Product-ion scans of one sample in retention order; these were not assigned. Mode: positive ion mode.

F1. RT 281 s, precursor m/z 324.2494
95.0863 Th / 152
159.1171 Th / 95
193.1157 Th / 63
206.1167 Th / 72
226.1516 Th / 65
227.1914 Th / 65
253.1815 Th / 57
264.1766 Th / 59
299.3349 Th / 82
307.1990 Th / 48
317.7108 Th / 93
317.9059 Th / 63
320.3129 Th / 40
321.8821 Th / 42
324.2498 Th / 999

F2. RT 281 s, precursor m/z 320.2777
91.0562 Th / 329
93.0613 Th / 615
107.0854 Th / 681
116.8552 Th / 681
121.1036 Th / 560
135.1195 Th / 516
165.1254 Th / 494
214.0262 Th / 362
225.1471 Th / 450
235.0582 Th / 351
250.1787 Th / 867
281.2926 Th / 340
284.2586 Th / 911
290.9103 Th / 263
298.8254 Th / 428
300.2860 Th / 494
301.1938 Th / 318
302.1790 Th / 263
302.2714 Th / 999
303.1624 Th / 307
303.2670 Th / 351
304.2688 Th / 110
318.1792 Th / 395

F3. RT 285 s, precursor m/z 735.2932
108.8600 Th / 312
191.0856 Th / 419
243.1584 Th / 357
250.0436 Th / 366
276.9304 Th / 312
297.1010 Th / 348
327.2033 Th / 366
331.1537 Th / 410
349.1720 Th / 339
360.1842 Th / 375
402.1577 Th / 392
405.1608 Th / 384
413.2006 Th / 321
417.2196 Th / 410
427.0582 Th / 294
429.0800 Th / 455
478.1143 Th / 321
495.5697 Th / 357
504.2829 Th / 410
513.7665 Th / 473
518.1608 Th / 392
542.2421 Th / 294
604.4101 Th / 357
639.5947 Th / 401
677.1723 Th / 464
681.7014 Th / 321
689.3041 Th / 339
689.6386 Th / 303
693.7057 Th / 473
703.8545 Th / 348
717.7302 Th / 357
723.1310 Th / 473
727.1560 Th / 392
728.6864 Th / 375
732.4036 Th / 428
735.2877 Th / 999

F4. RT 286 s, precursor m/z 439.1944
121.0928 Th / 487
163.0376 Th / 589
175.8571 Th / 500
183.0637 Th / 269
232.9060 Th / 423
239.0820 Th / 397
267.1841 Th / 295
269.9892 Th / 487
277.1623 Th / 615
289.1412 Th / 448
309.1279 Th / 371
325.2190 Th / 730
339.1991 Th / 628
353.0618 Th / 487
354.2483 Th / 410
365.2787 Th / 295
371.1985 Th / 410
373.7144 Th / 397
399.9934 Th / 103
415.1529 Th / 525
419.2344 Th / 448
430.9745 Th / 231
436.2462 Th / 436
437.2762 Th / 371
439.1912 Th / 999

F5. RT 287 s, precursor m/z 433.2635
77.0159 Th / 203
94.9602 Th / 130
105.0705 Th / 323
113.0570 Th / 174
118.0784 Th / 270
163.9231 Th / 125
171.1176 Th / 203
178.9880 Th / 92
195.1680 Th / 212
226.9547 Th / 174
240.2322 Th / 488
241.2410 Th / 164
265.1449 Th / 82
300.8970 Th / 217
327.9849 Th / 193
365.2780 Th / 999
366.2912 Th / 169
367.2805 Th / 217
368.1257 Th / 121
369.1995 Th / 212
374.9582 Th / 275
376.2079 Th / 309
381.2314 Th / 106
414.2693 Th / 159
415.2380 Th / 145
419.2465 Th / 116
431.2299 Th / 169

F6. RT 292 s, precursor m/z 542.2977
133.1051 Th / 147
155.1033 Th / 147
171.1437 Th / 189
176.1079 Th / 206
193.0965 Th / 210
249.2196 Th / 155
253.1341 Th / 176
254.1643 Th / 185
274.8971 Th / 168
283.1551 Th / 201
288.9009 Th / 185
311.1818 Th / 155
313.2074 Th / 147
323.2478 Th / 126
340.9239 Th / 206
354.2669 Th / 130
421.1109 Th / 164
447.2221 Th / 134
494.5864 Th / 181
495.2683 Th / 176
498.4825 Th / 193
503.5009 Th / 235
504.1620 Th / 143
508.2145 Th / 231
511.2791 Th / 147
519.5161 Th / 176
539.2354 Th / 185
542.2974 Th / 999

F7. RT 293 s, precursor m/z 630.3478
100.9519 Th / 232
155.0712 Th / 149
179.1240 Th / 166
188.9430 Th / 207
222.1175 Th / 178
309.2331 Th / 211
321.1332 Th / 216
373.1570 Th / 245
413.2453 Th / 220
432.2358 Th / 174
438.2315 Th / 216
486.0547 Th / 224
493.2422 Th / 162
497.1486 Th / 149
539.1279 Th / 178
561.9910 Th / 199
563.5443 Th / 199
564.8160 Th / 191
565.0620 Th / 187
577.1429 Th / 195
591.3730 Th / 153
597.3169 Th / 174
604.8901 Th / 216
609.0079 Th / 236
615.1589 Th / 249
615.3071 Th / 203
625.2903 Th / 195
627.3955 Th / 162
627.6964 Th / 249
627.7313 Th / 191
627.8361 Th / 187
627.9820 Th / 195
628.3239 Th / 158
630.3492 Th / 999

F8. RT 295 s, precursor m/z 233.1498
126.1021 Th / 79
135.0502 Th / 91
136.1140 Th / 79
164.9262 Th / 21
172.1371 Th / 15
177.1317 Th / 85
213.1189 Th / 91
230.1377 Th / 81
231.1235 Th / 96
231.1447 Th / 74
233.1514 Th / 999

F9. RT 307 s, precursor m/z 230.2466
94.8574 Th / 26
101.9380 Th / 35
105.0724 Th / 36
120.9525 Th / 39
141.0905 Th / 32
146.1228 Th / 22
148.0442 Th / 28
169.8311 Th / 33
172.0194 Th / 27
172.8976 Th / 38
178.2245 Th / 42
181.8725 Th / 29
188.8087 Th / 35
195.1400 Th / 38
205.0294 Th / 35
211.1532 Th / 23
212.2402 Th / 35
214.0086 Th / 36
214.7634 Th / 29
215.0377 Th / 36
228.2701 Th / 232
230.2474 Th / 999

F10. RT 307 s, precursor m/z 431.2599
113.0611 Th / 46
131.1239 Th / 70
179.0411 Th / 70
217.0826 Th / 67
218.0778 Th / 46
223.1268 Th / 40
226.9486 Th / 52
229.1967 Th / 48
231.0626 Th / 81
235.9531 Th / 67
237.1469 Th / 46
247.1281 Th / 35
273.2001 Th / 79
274.0066 Th / 57
287.1476 Th / 60
292.9233 Th / 59
298.1273 Th / 70
350.9889 Th / 59
358.7989 Th / 49
360.1762 Th / 48
370.1980 Th / 59
372.1152 Th / 65
373.2755 Th / 57
390.1310 Th / 48
401.0206 Th / 60
412.2540 Th / 60
413.3215 Th / 65
416.2846 Th / 60
429.1332 Th / 59
429.2410 Th / 64
429.3105 Th / 38
431.2609 Th / 999

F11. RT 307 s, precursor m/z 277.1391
105.9843 Th / 63
181.8778 Th / 45
186.8448 Th / 83
193.9463 Th / 48
215.0027 Th / 92
220.9411 Th / 76
228.7540 Th / 21
231.1262 Th / 63
234.9453 Th / 48
235.1314 Th / 53
235.1741 Th / 71
237.1316 Th / 64
257.2608 Th / 69
266.2834 Th / 68
269.3091 Th / 43
275.1553 Th / 76
277.1392 Th / 999

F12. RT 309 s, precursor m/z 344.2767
129.0626 Th / 161
197.1888 Th / 131
215.0522 Th / 221
217.7575 Th / 37
223.1089 Th / 135
231.1321 Th / 135
233.1487 Th / 131
234.1557 Th / 138
240.2282 Th / 138
241.2309 Th / 146
253.1686 Th / 195
257.1139 Th / 135
260.9642 Th / 142
264.2249 Th / 127
272.2303 Th / 146
275.1311 Th / 127
277.1254 Th / 120
277.1817 Th / 131
285.1913 Th / 183
289.0663 Th / 116
310.9814 Th / 75
328.1791 Th / 146
341.3941 Th / 153
342.2220 Th / 123
344.2767 Th / 999

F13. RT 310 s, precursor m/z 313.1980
96.0785 Th / 103
127.1680 Th / 83
149.0629 Th / 27
170.0775 Th / 68
190.1702 Th / 95
192.1846 Th / 73
229.2267 Th / 59
233.1959 Th / 80
249.0968 Th / 59
249.2224 Th / 88
255.0881 Th / 61
259.0130 Th / 69
260.8356 Th / 44
262.0166 Th / 49
262.2551 Th / 47
277.1949 Th / 51
280.1586 Th / 58
280.2538 Th / 63
293.1651 Th / 66
294.2744 Th / 61
294.3010 Th / 85
296.1935 Th / 88
298.2028 Th / 76
298.2768 Th / 147
305.1823 Th / 125
310.2096 Th / 59
311.1839 Th / 85
311.2165 Th / 169
313.1984 Th / 999

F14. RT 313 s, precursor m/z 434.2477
100.0439 Th / 215
128.1193 Th / 215
133.0844 Th / 219
141.0527 Th / 191
171.1389 Th / 999
171.1643 Th / 266
172.1416 Th / 518
175.0714 Th / 243
215.1633 Th / 243
218.1103 Th / 196
229.1456 Th / 196
252.1312 Th / 215
265.0249 Th / 210
271.1578 Th / 196
273.1739 Th / 191
283.2288 Th / 191
293.1722 Th / 299
296.1548 Th / 271
296.2541 Th / 191
303.1451 Th / 191
315.1900 Th / 205
337.2040 Th / 243
348.1833 Th / 219
371.2060 Th / 233
393.2351 Th / 205
401.2114 Th / 266
403.2225 Th / 247
415.1891 Th / 205
419.2423 Th / 215
423.2250 Th / 280
423.7657 Th / 261
431.7128 Th / 247
431.7430 Th / 285

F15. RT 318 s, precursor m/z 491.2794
171.1382 Th / 80
187.0625 Th / 65
206.1081 Th / 67
209.1566 Th / 64
212.1290 Th / 67
216.9272 Th / 60
229.1485 Th / 95
235.0368 Th / 58
239.0787 Th / 96
272.0860 Th / 62
278.1934 Th / 76
309.2151 Th / 67
311.1992 Th / 56
336.1704 Th / 65
349.4172 Th / 75
354.8888 Th / 56
382.6781 Th / 98
402.2690 Th / 64
423.1429 Th / 80
423.2166 Th / 84
423.7368 Th / 69
455.2462 Th / 91
465.9245 Th / 84
470.3125 Th / 73
488.2592 Th / 64
488.2944 Th / 69
488.4703 Th / 58
489.2672 Th / 528
489.3285 Th / 58
489.7672 Th / 104
491.2794 Th / 999

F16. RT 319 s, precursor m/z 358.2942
74.9117 Th / 55
101.9480 Th / 101
112.1319 Th / 87
181.1833 Th / 69
183.0931 Th / 101
193.0327 Th / 76
227.2063 Th / 64
245.1142 Th / 117
247.1688 Th / 106
255.2282 Th / 69
269.3091 Th / 64
289.1815 Th / 78
289.2086 Th / 62
290.1740 Th / 37
291.2328 Th / 16
293.1754 Th / 78
294.2758 Th / 106
295.0699 Th / 18
295.2784 Th / 124
298.2682 Th / 44
299.2132 Th / 186
315.1227 Th / 14
325.2473 Th / 83
336.2981 Th / 85
343.2428 Th / 62
343.2723 Th / 74
356.1797 Th / 60
356.2756 Th / 99
356.7133 Th / 108
358.2949 Th / 999

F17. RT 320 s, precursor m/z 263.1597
133.0774 Th / 400
161.1319 Th / 519
171.1122 Th / 440
221.1156 Th / 270
221.1452 Th / 380
234.1223 Th / 579
247.1969 Th / 330
261.1122 Th / 290
261.1637 Th / 539
263.1560 Th / 999

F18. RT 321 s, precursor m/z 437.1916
152.0300 Th / 74
154.0934 Th / 82
166.8741 Th / 39
177.9508 Th / 52
180.0972 Th / 74
209.1105 Th / 35
233.0180 Th / 32
249.1565 Th / 66
301.1935 Th / 71
308.2357 Th / 66
308.2602 Th / 58
309.1519 Th / 61
320.1951 Th / 45
326.7925 Th / 48
332.0194 Th / 52
355.1361 Th / 44
361.7264 Th / 68
363.1966 Th / 64
368.0335 Th / 50
394.7399 Th / 44
399.2567 Th / 60
422.2425 Th / 68
422.2997 Th / 63
430.1272 Th / 61
430.2923 Th / 35
434.2234 Th / 55
435.1695 Th / 56
435.2266 Th / 60
435.2781 Th / 106
437.1912 Th / 999

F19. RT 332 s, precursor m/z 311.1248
121.1075 Th / 61
142.9382 Th / 256
144.9297 Th / 33
149.0170 Th / 35
161.1169 Th / 42
177.1608 Th / 58
209.0590 Th / 50
218.2574 Th / 43
241.2287 Th / 77
249.1349 Th / 49
249.1726 Th / 61
250.1570 Th / 46
250.2482 Th / 47
251.1495 Th / 58
251.2347 Th / 63
258.9590 Th / 35
271.1711 Th / 35
271.1974 Th / 48
272.0240 Th / 61
272.1815 Th / 51
275.2042 Th / 41
278.7717 Th / 42
279.2837 Th / 39
293.1826 Th / 38
293.2133 Th / 51
294.3015 Th / 61
296.3091 Th / 78
309.1290 Th / 53
309.1986 Th / 35
309.2960 Th / 33
311.1257 Th / 999

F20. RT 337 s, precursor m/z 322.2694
201.1607 Th / 75
214.8540 Th / 93
264.1249 Th / 118
275.1974 Th / 81
280.1689 Th / 131
281.1526 Th / 121
285.1480 Th / 87
302.2103 Th / 75
307.2518 Th / 156
317.8990 Th / 146
322.2671 Th / 999

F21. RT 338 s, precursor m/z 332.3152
105.0316 Th / 213
106.0478 Th / 174
120.0677 Th / 354
143.1095 Th / 200
212.9530 Th / 39
239.1833 Th / 213
269.2602 Th / 290
276.2317 Th / 142
279.2534 Th / 148
285.1007 Th / 219
289.1511 Th / 232
293.2845 Th / 226
296.2933 Th / 206
299.2315 Th / 135
302.1962 Th / 219
303.2628 Th / 264
312.2428 Th / 232
313.2530 Th / 71
313.2847 Th / 297
314.3073 Th / 245
325.1827 Th / 297
327.1741 Th / 84
327.8585 Th / 110
329.0019 Th / 367
330.2485 Th / 419
330.2961 Th / 999
330.3185 Th / 239
332.3134 Th / 838

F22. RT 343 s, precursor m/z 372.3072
95.0823 Th / 21
102.0908 Th / 53
129.0717 Th / 64
144.1065 Th / 40
171.1434 Th / 43
195.2123 Th / 42
200.8389 Th / 40
211.2226 Th / 21
268.2613 Th / 49
269.2536 Th / 69
274.8210 Th / 74
281.2057 Th / 53
291.1920 Th / 42
303.1900 Th / 65
311.1183 Th / 42
313.2261 Th / 129
314.2365 Th / 52
315.1686 Th / 39
334.2100 Th / 30
335.2117 Th / 64
353.3270 Th / 32
354.3041 Th / 45
356.3149 Th / 31
368.1940 Th / 26
370.2247 Th / 61
372.3076 Th / 999

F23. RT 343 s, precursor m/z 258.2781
112.9553 Th / 137
125.0381 Th / 160
134.0435 Th / 117
149.0703 Th / 168
163.1517 Th / 117
164.0325 Th / 222
177.8181 Th / 70
199.0799 Th / 195
220.1726 Th / 199
221.1874 Th / 160
223.1446 Th / 172
233.0607 Th / 137
237.2235 Th / 207
240.2717 Th / 152
258.2784 Th / 999

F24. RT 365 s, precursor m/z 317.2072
105.0337 Th / 60
107.0834 Th / 140
115.0784 Th / 400
117.0575 Th / 280
144.0683 Th / 153
191.0114 Th / 326
218.8987 Th / 226
220.1076 Th / 246
229.1485 Th / 173
230.0080 Th / 306
258.7154 Th / 180
259.1990 Th / 233
268.2943 Th / 320
273.1888 Th / 266
275.9572 Th / 173
296.7098 Th / 293
299.1964 Th / 999
299.2935 Th / 240
299.7826 Th / 93
300.1997 Th / 146
302.2101 Th / 293
314.2083 Th / 160
315.1122 Th / 280
315.1440 Th / 113
315.1921 Th / 959
315.2415 Th / 346
315.2676 Th / 87
317.2115 Th / 839

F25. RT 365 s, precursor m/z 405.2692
101.0639 Th / 203
114.9482 Th / 139
133.9790 Th / 240
164.9234 Th / 176
200.0978 Th / 224
222.2032 Th / 283
245.1236 Th / 43
259.1734 Th / 69
287.1578 Th / 176
303.1415 Th / 246
305.1617 Th / 176
318.1898 Th / 219
321.1790 Th / 203
322.3965 Th / 69
339.1584 Th / 112
339.1877 Th / 155
351.1903 Th / 187
362.2530 Th / 123
381.2078 Th / 219
385.2990 Th / 155
399.2171 Th / 251
400.1204 Th / 118
403.2858 Th / 134
405.2722 Th / 999

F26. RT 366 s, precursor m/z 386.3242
101.0358 Th / 141
104.0675 Th / 243
105.0705 Th / 150
105.1195 Th / 32
155.9820 Th / 92
175.1347 Th / 118
183.9507 Th / 66
237.2146 Th / 141
243.9349 Th / 98
254.7835 Th / 55
270.2149 Th / 121
288.2721 Th / 156
290.1472 Th / 64
295.1522 Th / 69
301.2942 Th / 104
307.6634 Th / 110
317.1188 Th / 78
322.3932 Th / 121
326.1848 Th / 136
348.2540 Th / 95
350.2998 Th / 90
357.0220 Th / 141
368.3205 Th / 153
369.2880 Th / 87
381.7874 Th / 58
384.2959 Th / 101
384.7733 Th / 110
386.3257 Th / 999

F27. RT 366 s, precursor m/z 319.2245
119.8999 Th / 46
193.1601 Th / 320
233.9033 Th / 99
237.1808 Th / 221
273.1968 Th / 328
276.2021 Th / 328
281.0959 Th / 236
296.2371 Th / 175
299.1948 Th / 236
300.1884 Th / 282
301.2161 Th / 359
302.2000 Th / 458
316.7468 Th / 183
317.2087 Th / 999
317.2713 Th / 84
319.2218 Th / 618

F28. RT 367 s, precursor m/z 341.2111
82.9204 Th / 166
83.0854 Th / 416
107.0876 Th / 407
233.1308 Th / 351
259.9656 Th / 130
288.2924 Th / 268
293.2371 Th / 213
305.9552 Th / 176
306.7390 Th / 370
324.3187 Th / 259
339.1579 Th / 740
339.1657 Th / 259
339.2393 Th / 351
339.2659 Th / 268
339.3310 Th / 333
341.2094 Th / 999

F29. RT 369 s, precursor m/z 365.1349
134.1034 Th / 71
158.9670 Th / 83
160.8465 Th / 120
195.1845 Th / 18
207.1351 Th / 88
213.1913 Th / 83
226.9604 Th / 83
228.8172 Th / 88
266.0334 Th / 90
299.1489 Th / 71
299.1772 Th / 87
309.0436 Th / 69
317.1965 Th / 67
318.0336 Th / 85
319.2309 Th / 63
322.2035 Th / 88
345.2229 Th / 69
350.3814 Th / 49
363.1550 Th / 87
363.2480 Th / 214
363.3105 Th / 53
365.1349 Th / 999

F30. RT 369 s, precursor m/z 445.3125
127.0716 Th / 80
144.0969 Th / 105
168.0538 Th / 60
219.2020 Th / 108
227.1934 Th / 113
228.2035 Th / 123
270.2866 Th / 58
297.0973 Th / 73
316.2649 Th / 105
322.1213 Th / 100
333.1920 Th / 90
344.2317 Th / 108
365.1452 Th / 83
371.6737 Th / 153
387.1216 Th / 75
387.3448 Th / 63
388.4346 Th / 93
408.1142 Th / 70
409.2529 Th / 98
425.3566 Th / 93
433.4359 Th / 103
441.6581 Th / 48
443.1987 Th / 70
443.2322 Th / 70
443.3336 Th / 173
445.3149 Th / 999

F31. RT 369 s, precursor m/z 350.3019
155.1577 Th / 443
221.1127 Th / 511
254.9421 Th / 125
260.2543 Th / 488
291.1955 Th / 307
293.1789 Th / 261
311.2202 Th / 522
327.1741 Th / 454
331.2620 Th / 397
345.1814 Th / 386
347.1292 Th / 409
350.2973 Th / 999

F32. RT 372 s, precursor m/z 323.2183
97.0664 Th / 163
132.0395 Th / 150
154.0245 Th / 75
155.0612 Th / 91
173.1439 Th / 43
193.1221 Th / 112
197.1584 Th / 104
200.2444 Th / 123
223.2519 Th / 118
227.1556 Th / 93
261.2219 Th / 83
267.2686 Th / 75
272.2176 Th / 61
285.2830 Th / 158
321.2007 Th / 85
321.2397 Th / 85
323.2189 Th / 999

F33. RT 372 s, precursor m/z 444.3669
109.0989 Th / 122
173.0810 Th / 158
201.1552 Th / 131
227.2066 Th / 115
229.1940 Th / 102
235.1286 Th / 95
250.1286 Th / 118
256.8686 Th / 79
278.8879 Th / 92
286.1943 Th / 168
305.1515 Th / 145
314.9641 Th / 92
336.8352 Th / 148
345.3445 Th / 131
354.1472 Th / 115
355.7483 Th / 131
365.2787 Th / 125
369.0657 Th / 99
370.4128 Th / 95
388.1095 Th / 85
395.2231 Th / 145
400.1805 Th / 145
407.3631 Th / 105
408.2353 Th / 118
422.2840 Th / 141
441.2896 Th / 122
442.2907 Th / 148
442.3448 Th / 62
444.3690 Th / 999

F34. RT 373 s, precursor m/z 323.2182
111.1225 Th / 242
119.0904 Th / 247
122.0693 Th / 220
145.0182 Th / 204
167.0645 Th / 263
185.1564 Th / 220
191.1817 Th / 210
198.9339 Th / 231
220.7666 Th / 210
236.9140 Th / 145
245.2295 Th / 91
274.8804 Th / 124
275.0685 Th / 134
276.2747 Th / 64
277.2183 Th / 193
279.2401 Th / 48
280.2520 Th / 54
281.1190 Th / 193
281.1691 Th / 226
282.1946 Th / 242
285.2654 Th / 166
301.1350 Th / 199
320.0564 Th / 32
320.1383 Th / 64
321.2057 Th / 210
321.2549 Th / 263
321.2932 Th / 177
323.2162 Th / 999

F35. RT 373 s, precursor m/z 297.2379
84.0806 Th / 628
97.0997 Th / 514
112.9575 Th / 657
117.0920 Th / 642
121.1014 Th / 585
127.9751 Th / 471
142.9810 Th / 385
160.1028 Th / 671
163.1060 Th / 271
168.9503 Th / 357
191.1762 Th / 571
208.9609 Th / 528
219.2079 Th / 571
232.1652 Th / 385
235.1802 Th / 928
239.2326 Th / 785
251.2375 Th / 728
257.1587 Th / 528
257.2485 Th / 614
258.1874 Th / 214
258.2706 Th / 400
259.2086 Th / 128
263.2350 Th / 514
265.1771 Th / 528
276.2614 Th / 457
277.2216 Th / 557
280.2321 Th / 599
281.2513 Th / 742
282.2782 Th / 628
295.0767 Th / 542
295.2246 Th / 999

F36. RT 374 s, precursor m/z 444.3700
109.1019 Th / 315
153.1290 Th / 257
164.9208 Th / 275
195.1206 Th / 228
261.0030 Th / 193
305.9096 Th / 292
307.2374 Th / 199
315.1934 Th / 187
317.2001 Th / 117
335.3061 Th / 286
345.1407 Th / 362
357.0743 Th / 117
374.7652 Th / 205
378.8178 Th / 228
382.2888 Th / 234
386.3076 Th / 245
391.2601 Th / 257
395.2503 Th / 210
400.1840 Th / 210
400.8891 Th / 64
407.3547 Th / 123
419.1769 Th / 140
441.2776 Th / 152
441.9175 Th / 315
444.3691 Th / 999

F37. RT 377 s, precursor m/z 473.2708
107.0856 Th / 26
122.0277 Th / 29
129.1149 Th / 30
227.2017 Th / 58
228.2159 Th / 31
230.1110 Th / 34
241.0960 Th / 25
275.1449 Th / 22
305.2074 Th / 26
336.2987 Th / 22
359.2030 Th / 22
391.2490 Th / 25
397.2795 Th / 26
407.7371 Th / 24
415.7049 Th / 31
417.2240 Th / 22
425.2794 Th / 22
429.2535 Th / 26
438.7234 Th / 26
439.2947 Th / 24
453.2914 Th / 27
459.2177 Th / 22
469.9379 Th / 26
470.3759 Th / 24
470.7623 Th / 28
470.9005 Th / 32
470.9523 Th / 29
471.0622 Th / 24
471.2689 Th / 42
471.2932 Th / 26
471.3066 Th / 23
471.3884 Th / 45
471.5399 Th / 29
473.2713 Th / 999

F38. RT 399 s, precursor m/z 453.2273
107.0874 Th / 82
121.1014 Th / 94
131.0053 Th / 89
168.9658 Th / 92
216.0983 Th / 97
220.0455 Th / 114
225.1469 Th / 87
237.0701 Th / 82
254.2179 Th / 109
277.1850 Th / 84
307.2232 Th / 87
329.6843 Th / 136
375.2814 Th / 72
383.2076 Th / 72
383.2426 Th / 84
385.1854 Th / 102
386.1761 Th / 97
387.2702 Th / 89
402.2528 Th / 87
402.7360 Th / 104
413.1909 Th / 109
422.2424 Th / 139
431.1597 Th / 84
434.2726 Th / 102
435.2400 Th / 69
437.3394 Th / 84
451.2581 Th / 107
453.2294 Th / 999

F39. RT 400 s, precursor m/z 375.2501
108.9990 Th / 95
111.0889 Th / 118
123.0674 Th / 91
131.0828 Th / 145
166.8459 Th / 32
202.8550 Th / 82
238.2146 Th / 109
261.1894 Th / 134
265.1834 Th / 91
273.7529 Th / 39
315.1933 Th / 125
333.1447 Th / 66
338.2865 Th / 75
341.2985 Th / 54
342.9588 Th / 84
349.8934 Th / 98
355.3162 Th / 98
356.2998 Th / 95
372.3647 Th / 73
372.7142 Th / 84
373.2562 Th / 61
373.2831 Th / 50
375.2486 Th / 999

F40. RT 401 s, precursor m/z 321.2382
111.0743 Th / 71
115.8527 Th / 73
138.1299 Th / 60
141.1308 Th / 87
146.8793 Th / 48
147.1182 Th / 73
152.9986 Th / 76
162.8520 Th / 70
189.1317 Th / 76
195.7662 Th / 43
221.0448 Th / 63
230.1621 Th / 73
243.0652 Th / 65
247.2378 Th / 62
257.1461 Th / 55
263.2394 Th / 59
273.1640 Th / 40
277.2052 Th / 46
279.1970 Th / 48
293.7553 Th / 54
298.1275 Th / 60
299.1469 Th / 79
304.2307 Th / 108
305.1653 Th / 52
305.2453 Th / 105
307.2689 Th / 60
309.8175 Th / 52
317.3669 Th / 25
319.0355 Th / 54
319.2223 Th / 674
321.2400 Th / 999

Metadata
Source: Homo sapiens
Mass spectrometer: maXis
Preparation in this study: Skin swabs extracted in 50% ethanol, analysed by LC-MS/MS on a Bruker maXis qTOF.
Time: day 10
Material: facial skin swab
Study: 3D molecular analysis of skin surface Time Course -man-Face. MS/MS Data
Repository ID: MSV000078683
